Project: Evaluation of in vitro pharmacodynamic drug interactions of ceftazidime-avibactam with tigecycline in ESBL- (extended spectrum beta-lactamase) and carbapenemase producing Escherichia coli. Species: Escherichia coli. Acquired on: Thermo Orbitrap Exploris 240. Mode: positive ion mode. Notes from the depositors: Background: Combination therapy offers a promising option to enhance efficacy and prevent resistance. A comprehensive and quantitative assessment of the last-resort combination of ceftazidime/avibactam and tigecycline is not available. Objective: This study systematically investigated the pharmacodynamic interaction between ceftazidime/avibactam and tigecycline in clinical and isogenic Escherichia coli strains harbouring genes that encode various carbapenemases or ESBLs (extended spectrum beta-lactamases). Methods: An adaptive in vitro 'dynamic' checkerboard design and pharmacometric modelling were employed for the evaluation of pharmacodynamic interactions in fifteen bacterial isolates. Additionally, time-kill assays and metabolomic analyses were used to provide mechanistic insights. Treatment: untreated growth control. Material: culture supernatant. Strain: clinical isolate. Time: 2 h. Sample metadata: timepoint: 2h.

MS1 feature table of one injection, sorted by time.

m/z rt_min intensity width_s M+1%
229.1484 4.78 2.0e6 15 -
429.2702 4.78 5.4e5 20 -
301.0945 4.80 4.2e6 14 18
285.1206 4.80 3.6e6 13 18
65.7851 4.80 2.3e6 16 -
314.2071 4.80 2.3e6 32 -
166.0578 4.80 1.6e6 10 -
481.2650 4.80 9.6e5 8 -
266.1462 4.80 9.4e5 12 -
468.2810 4.80 7.9e5 12 -
69.0697 4.80 6.4e5 12 -
166.0818 4.82 3.7e6 14 7
168.0928 4.82 2.3e6 15 -
166.1159 4.82 1.3e6 8 -
166.0951 4.82 7.4e5 11 -
245.1282 4.82 6.9e5 15 -
118.0650 4.82 6.5e5 16 -
526.2737 4.83 2.3e6 11 20
86.0943 4.83 1.0e6 14 -
547.2516 4.83 6.9e5 12 -
167.0920 4.83 6.6e5 17 -
305.1736 4.85 3.3e6 9 -
65.7845 4.85 7.3e5 13 -
538.2583 4.85 7.1e5 17 -
247.1075 4.86 5.9e6 13 14
610.3547 4.86 2.9e6 18 34
214.0861 4.86 1.4e6 8 -
132.1218 4.86 1.2e6 21 -
471.2919 4.86 7.3e5 41 -
588.2896 4.86 6.7e5 8 -
157.0969 4.86 6.3e5 7 -
550.3228 4.88 6.4e6 14 -
516.3385 4.88 2.3e6 18 33
289.1948 4.88 9.3e5 14 -
267.1103 4.88 8.8e5 20 -
577.3408 4.88 7.5e5 16 -
269.0893 4.88 5.3e5 5 -
509.2388 4.89 1.4e6 12 29
634.3071 4.89 1.0e6 20 -
409.2158 4.89 6.4e5 14 -
158.0963 4.91 1.5e6 9 -
540.2895 4.92 7.6e5 5 -
408.2125 4.94 2.6e6 16 -
132.1230 4.94 1.9e6 7 -
551.3263 4.94 1.7e6 13 32
556.2640 4.94 5.9e5 7 -
225.1232 4.94 5.6e5 6 -
288.1914 4.96 4.8e6 16 -
132.1222 4.96 2.5e6 10 -
326.1472 4.96 2.5e6 13 -
132.0801 4.96 1.4e6 12 -
648.3107 4.96 7.7e5 18 -
64.0445 4.96 6.5e5 7 -
414.2342 4.96 5.5e5 30 -
132.0985 4.97 6.0e6 7 -
257.1739 4.97 4.2e6 7 11
132.1063 4.97 2.3e6 13 -
263.1315 4.97 2.0e6 8 -
197.1283 4.97 1.6e6 9 -
87.0933 4.97 1.3e6 11 -
132.0914 4.97 1.0e6 7 -
373.2553 4.97 9.1e5 8 -
352.1630 4.97 6.8e5 16 -
143.1177 4.97 6.2e5 13 -
515.3547 4.97 5.6e5 8 -
626.3972 4.99 1.6e6 7 30
310.1733 4.99 1.3e6 12 -
171.1126 4.99 1.1e6 11 -
371.2648 4.99 1.0e6 9 -
447.2021 4.99 1.0e6 7 -
293.1604 4.99 6.5e5 12 -
145.1334 4.99 6.3e5 10 -
358.1732 4.99 5.7e5 6 -
503.2706 5.00 3.4e6 14 26
92.1101 5.00 3.0e6 17 -
334.1757 5.00 2.4e6 26 21
286.2120 5.00 6.5e5 13 -
213.0768 5.00 5.8e5 7 -
418.1734 5.00 5.6e5 7 -
256.1200 5.00 5.4e5 8 -
380.2176 5.02 3.4e6 10 18
336.1916 5.02 2.4e6 8 -
492.2123 5.02 2.1e6 8 42
598.3225 5.02 1.4e6 10 50
291.1335 5.02 1.3e6 12 -
228.4184 5.02 1.2e6 8 -
393.2105 5.02 9.2e5 18 -
319.1157 5.02 8.2e5 8 -
388.1300 5.02 7.4e5 12 -
581.3367 5.02 6.3e5 33 -
133.0987 5.03 3.6e6 16 -
86.1071 5.03 1.1e6 13 -
642.3485 5.03 9.3e5 9 -
321.1554 5.03 9.2e5 24 -
440.2136 5.03 8.3e5 16 -
63.5405 5.03 7.6e5 7 -
86.0995 5.03 6.8e5 7 -
367.1051 5.03 6.0e5 7 -
727.3538 5.03 5.9e5 5 -
351.1308 5.03 5.4e5 5 -
132.1051 5.05 6.0e6 8 -
195.1126 5.05 2.7e6 13 -
86.0980 5.05 2.4e6 7 -
409.1843 5.05 2.4e6 17 23
132.1072 5.05 1.8e6 10 -
591.2803 5.05 1.6e6 7 24
599.3752 5.05 1.0e6 11 -
374.1473 5.05 9.9e5 7 -
734.3160 5.05 6.8e5 5 -
563.3543 5.05 6.7e5 9 -
186.1123 5.05 5.4e5 16 -
255.1582 5.06 5.9e6 11 12
134.1059 5.06 3.5e6 16 -
633.3592 5.06 3.0e6 13 46
624.3818 5.06 2.4e6 9 27
230.1860 5.06 1.6e6 9 -
87.0933 5.06 1.1e6 6 -
725.3379 5.06 1.0e6 7 30
557.2960 5.06 7.6e5 10 55
74.0599 5.08 2.2e6 7 -
582.2946 5.08 1.1e6 10 35
664.4131 5.08 6.0e5 8 -
200.1643 5.08 5.6e5 15 -
160.1079 5.10 9.0e5 11 -
281.0985 5.10 8.1e5 12 -
254.1073 5.10 6.1e5 8 -
330.2019 5.11 8.8e5 18 -
158.1173 5.11 8.0e5 19 -
372.1762 5.13 1.7e6 24 -
302.2071 5.14 1.6e6 11 18
390.1690 5.14 1.6e6 12 -
74.0599 5.16 3.6e6 5 -
371.2397 5.17 3.2e6 11 17
428.2499 5.17 1.4e6 16 23
397.2553 5.17 1.3e6 8 -
458.2282 5.17 1.0e6 8 35
322.1757 5.17 7.9e5 9 -
117.1021 5.17 7.4e5 11 -
646.3910 5.19 1.6e6 8 38
90.0548 5.20 1.6e6 65 -
440.2498 5.20 1.3e6 14 27
181.0970 5.20 8.7e5 13 -
118.0861 5.22 3.9e6 6 -
240.1453 5.22 2.6e6 9 16
625.3367 5.22 9.6e5 8 -
579.2984 5.22 8.1e5 8 34
577.3699 5.22 6.5e5 7 33
360.1916 5.22 5.2e5 10 -
259.1438 5.24 1.7e6 9 -
84.0806 5.24 7.5e5 7 -
192.1017 5.24 5.7e5 17 -
358.1194 5.25 3.9e6 8 15
686.4223 5.25 3.0e6 8 34
69.0697 5.25 1.9e6 13 -
277.1676 5.25 1.2e6 9 -
649.3910 5.25 1.1e6 9 33
433.2417 5.25 8.2e5 20 -
277.0848 5.25 5.2e5 23 -
360.2126 5.27 6.0e6 16 -
593.3649 5.27 4.0e6 8 37
217.1368 5.27 2.3e6 9 -
525.3025 5.27 2.2e6 21 24
342.1454 5.27 2.2e6 9 14
245.1316 5.27 2.0e6 8 -
547.3265 5.27 1.8e6 7 -
548.3106 5.27 1.4e6 9 28
635.3753 5.27 1.2e6 9 37
639.3194 5.27 8.0e5 8 31
545.3109 5.27 7.5e5 9 22
166.0885 5.27 6.9e5 9 -
398.1683 5.27 5.7e5 10 -
449.2156 5.28 2.1e6 20 26
256.0966 5.28 1.2e6 9 19
708.4278 5.28 7.6e5 15 -
458.2063 5.28 6.0e5 12 -
519.2212 5.28 5.3e5 5 -
481.2651 5.30 4.1e6 8 27
534.2952 5.30 1.6e6 7 21
227.1389 5.30 1.3e6 30 23
366.2022 5.30 1.2e6 10 -
84.0807 5.30 9.7e5 7 -
497.2713 5.30 6.0e5 21 -
144.1017 5.32 1.8e6 13 11
637.3578 5.32 1.2e6 8 27
412.1840 5.33 9.1e5 16 26
562.2897 5.33 7.8e5 10 30
513.2816 5.33 7.4e5 9 -
382.2446 5.35 4.2e6 14 19
72.0806 5.36 6.2e6 17 5
69.0698 5.36 4.5e6 7 -
625.3911 5.36 9.4e5 12 56
218.1515 5.36 6.7e5 9 -
664.4016 5.36 6.4e5 17 57
92.1101 5.38 3.3e6 12 -
213.1232 5.38 2.7e6 17 -
424.2075 5.38 1.7e6 8 30
601.3912 5.38 1.5e6 9 32
610.3075 5.38 1.2e6 5 -
293.1130 5.38 9.4e5 8 -
171.1490 5.38 9.2e5 9 -
588.3594 5.38 6.8e5 22 42
215.1319 5.38 6.6e5 15 -
133.1079 5.38 6.6e5 11 -
215.1443 5.38 6.4e5 12 -
356.2177 5.38 6.3e5 14 -
159.1126 5.39 6.1e6 5 -
638.4227 5.39 3.2e6 8 33
115.0865 5.39 2.0e6 14 -
86.0945 5.39 1.3e6 12 -
72.0794 5.39 9.1e5 18 -
546.3491 5.41 3.1e6 14 38
228.1638 5.41 9.7e5 10 -
396.2103 5.41 6.4e5 12 -
211.1440 5.42 5.3e6 9 16
178.0861 5.42 2.7e6 14 13
228.4185 5.42 7.7e5 21 -
587.3755 5.42 6.2e5 13 -
618.3234 5.42 5.6e5 12 -
69.0697 5.44 6.3e6 6 7
479.2972 5.44 5.7e6 17 27
691.4224 5.44 1.4e6 10 43
300.1915 5.44 1.4e6 15 -
182.0922 5.44 1.3e6 11 -
257.1606 5.44 1.0e6 9 -
577.3370 5.44 9.8e5 8 32
603.3700 5.44 7.4e5 9 -
138.1155 5.44 5.8e5 8 -
559.3807 5.44 5.5e5 11 -
657.3784 5.45 6.2e6 6 26
92.1101 5.45 3.9e6 8 -
133.0987 5.45 1.3e6 7 -
229.1675 5.45 1.3e6 9 25
197.1283 5.45 1.2e6 14 13
228.4165 5.45 8.6e5 11 -
642.4176 5.45 8.0e5 7 -
539.3545 5.45 5.5e5 6 -
673.3523 5.47 3.2e6 7 27
209.1031 5.47 2.9e6 33 -
173.1283 5.47 2.5e6 15 8
453.2105 5.47 2.5e6 10 24
629.3861 5.47 2.2e6 8 35
86.0981 5.47 1.8e6 7 -
437.2367 5.47 1.1e6 13 27
350.1473 5.47 8.8e5 9 -
457.2633 5.47 8.2e5 7 -
667.3686 5.47 7.1e5 9 -
384.1585 5.49 1.7e6 9 21
566.3210 5.49 1.6e6 10 44
319.1992 5.49 1.2e6 8 -
318.1906 5.49 6.3e5 6 -
226.1462 5.49 6.2e5 17 -
433.2763 5.49 5.8e5 5 -
304.1652 5.49 5.5e5 7 -
366.2132 5.49 5.3e5 9 -
677.4071 5.50 1.3e6 8 43
133.0988 5.50 1.2e6 6 -
119.0894 5.52 3.0e6 7 -
116.0817 5.52 2.2e6 7 -
156.0420 5.52 1.4e6 28 -
612.3588 5.52 1.3e6 9 33
634.3436 5.52 1.3e6 10 40
288.1915 5.52 8.4e5 12 -
537.3389 5.52 6.3e5 10 -
233.1606 5.53 4.6e6 7 -
164.0705 5.53 4.3e6 14 -
429.2705 5.53 2.4e6 21 26
361.2159 5.53 1.3e6 9 -
226.1491 5.53 9.3e5 9 -
297.1554 5.53 7.5e5 14 -
574.3437 5.53 7.3e5 8 -
394.1970 5.56 1.8e6 8 17
221.0919 5.56 1.3e6 11 24
575.3214 5.56 1.2e6 10 34
585.3599 5.56 8.7e5 8 -
209.1283 5.58 5.0e6 12 17
343.2337 5.58 1.5e6 9 17
227.1520 5.58 1.5e6 11 -
640.4016 5.58 1.0e6 8 45
322.1759 5.58 6.7e5 8 -
120.0806 5.59 5.8e6 7 -
212.1392 5.59 1.8e6 10 -
159.0762 5.59 9.7e5 7 -
603.3493 5.59 6.0e5 9 35
444.2125 5.61 5.5e6 8 25
72.0806 5.61 2.6e6 19 6
295.1759 5.61 1.4e6 28 14
588.3017 5.61 8.5e5 11 62
669.3597 5.61 8.0e5 7 -
274.1872 5.61 5.7e5 7 -
596.3394 5.63 2.0e6 10 30
589.3223 5.64 1.0e6 6 40
140.0681 5.64 5.7e5 20 -
182.0811 5.66 1.0e6 9 -
344.1927 5.66 9.1e5 8 16
296.1624 5.66 6.7e5 6 -
521.2601 5.67 7.9e5 7 -
644.3314 5.67 7.5e5 5 30
118.0837 5.69 1.8e6 10 -
408.2126 5.69 7.2e5 9 -
118.0822 5.69 6.1e5 12 -
118.1032 5.69 5.3e5 13 -
257.1467 5.70 8.2e5 18 -
227.1024 5.72 4.7e6 14 12
358.1607 5.72 9.6e5 17 21
452.2501 5.73 3.1e6 8 21
488.3186 5.73 2.2e6 8 19
379.2054 5.73 6.7e5 29 -
216.1359 5.75 1.6e6 7 -
255.1584 5.75 8.3e5 9 -
74.0599 5.75 5.9e5 10 -
454.2656 5.77 9.3e5 9 23
119.0831 5.77 7.0e5 18 -
70.0645 5.78 5.0e6 8 5
150.0582 5.78 3.9e6 18 -
378.2021 5.78 2.8e6 31 -
377.1851 5.78 2.1e6 6 16
577.2970 5.81 1.4e6 10 33
329.1492 5.81 1.3e6 11 -
118.0832 5.81 1.2e6 8 -
592.3330 5.81 9.3e5 10 36
370.1735 5.81 6.2e5 17 -
205.0970 5.83 6.8e6 8 14
215.1315 5.83 6.4e6 6 -
314.2183 5.83 4.3e6 10 15
546.3490 5.83 3.8e6 16 32
215.1293 5.83 2.5e6 9 -
237.1233 5.84 3.2e6 11 16
431.2972 5.84 3.1e6 8 20
356.1578 5.86 1.6e6 8 20
169.1333 5.86 1.3e6 9 -
340.1837 5.86 1.2e6 7 -
441.2339 5.87 2.4e6 15 20
131.1177 5.87 8.0e5 29 -
70.0638 5.89 4.3e6 21 10
588.3594 5.89 2.0e6 7 23
253.0946 5.89 6.2e5 6 -
74.0598 5.89 6.2e5 6 -
133.0315 5.90 4.8e6 5 -
146.1174 5.90 4.5e6 4 -
374.2282 5.90 4.5e6 7 23
141.0657 5.90 2.6e6 7 -
215.1823 5.90 2.2e6 9 -
76.0755 5.90 1.8e6 6 -
182.0810 5.90 1.6e6 10 -
215.0942 5.90 1.2e6 10 -
348.2026 5.90 1.2e6 7 -
447.2233 5.90 9.0e5 8 37
603.3701 5.90 8.5e5 7 38
500.3073 5.92 2.7e6 7 29
72.0806 5.92 1.7e6 6 -
288.1913 5.92 1.5e6 7 -
611.3753 5.92 9.8e5 10 45
273.1555 5.92 9.1e5 12 -
324.1317 5.92 8.7e5 6 -
352.1865 5.92 8.7e5 9 -
512.2706 5.92 7.2e5 6 -
403.2546 5.92 5.3e5 8 -
574.3439 5.94 1.6e6 9 -
136.0755 5.94 1.3e6 5 -
502.3231 5.94 1.2e6 7 38
308.1578 5.94 6.4e5 7 -
495.2808 5.95 2.3e6 6 22
429.2703 5.95 2.0e6 13 -
302.1495 5.95 1.5e6 6 -
566.3158 5.95 1.3e6 11 32
559.3441 5.95 9.1e5 6 -
617.3861 5.95 8.0e5 8 35
427.2548 5.95 5.5e5 11 -
488.3074 5.97 3.3e6 7 23
76.0755 5.97 3.2e6 6 -
173.1283 5.97 3.2e6 15 -
274.1760 5.97 2.7e6 7 16
144.1018 5.97 1.4e6 7 -
312.1316 5.97 6.4e5 6 -
150.0536 5.97 6.4e5 5 -
471.2809 5.98 5.2e6 21 25
72.0806 5.98 2.0e6 10 -
630.3158 5.98 1.0e6 7 23
217.0970 5.98 6.3e5 7 -
623.3421 5.98 6.2e5 7 -
395.1688 5.98 5.3e5 10 -
379.1950 5.98 5.3e5 10 -
357.2129 6.00 3.9e6 7 23
397.2442 6.00 2.2e6 12 21
213.1597 6.00 6.8e5 11 -
156.0720 6.01 4.4e6 6 -
131.1177 6.01 3.0e6 8 9
681.3841 6.01 1.0e6 8 29
344.1448 6.01 7.1e5 9 -
578.3211 6.03 2.3e6 8 37
471.2922 6.03 1.8e6 7 32
248.1105 6.03 1.3e6 7 -
150.0534 6.03 1.1e6 14 -
643.3474 6.03 9.6e5 7 35
355.1610 6.03 8.2e5 7 -
603.3164 6.03 7.8e5 6 -
61.7781 6.03 6.5e5 7 -
173.1283 6.04 6.3e6 7 9
721.3223 6.04 3.0e6 7 38
358.1606 6.04 1.8e6 8 12
